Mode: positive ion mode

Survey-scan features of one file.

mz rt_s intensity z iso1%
359.211 1010 2.0e1 - -
624.582 1011 6.0e1 - -
576.508 1011 5.9e1 - -
674.603 1011 5.3e1 - -
528.516 1011 1.9e1 - -
250.169 1011 1.2e1 - -
646.570 1011 7.2e1 - -
666.637 1011 4.8e1 - -
591.520 1011 4.8e1 - -
628.529 1011 4.5e1 - -
661.567 1011 4.0e1 - -
555.523 1011 2.7e1 - -
471.301 1011 2.1e1 - -
559.435 1011 1.8e1 - -
660.576 1012 6.4e1 - -
616.528 1012 5.8e1 - -
631.538 1012 4.8e1 - -
680.627 1012 4.6e1 - -
629.535 1012 3.2e1 - -
561.464 1012 2.6e1 - -
102.131 1012 2.5e1 - -
688.591 1012 5.9e1 - -
265.954 1012 5.6e1 - -
591.506 1012 5.1e1 - -
574.485 1012 5.0e1 - -
617.529 1012 4.7e1 - -
572.475 1012 3.3e1 - -
655.547 1012 3.3e1 - -
111.020 1012 1.7e1 - -
124.088 1012 1.2e1 - -
676.600 1013 6.1e1 - -
690.616 1013 6.0e1 - -
602.517 1013 5.9e1 - -
658.557 1013 5.4e1 - -
588.492 1013 4.8e1 - -
700.594 1013 3.5e1 - -
537.466 1013 3.4e1 - -
229.130 1013 2.7e1 - -
613.503 1013 2.0e1 - -
170.095 1013 1.8e1 - -
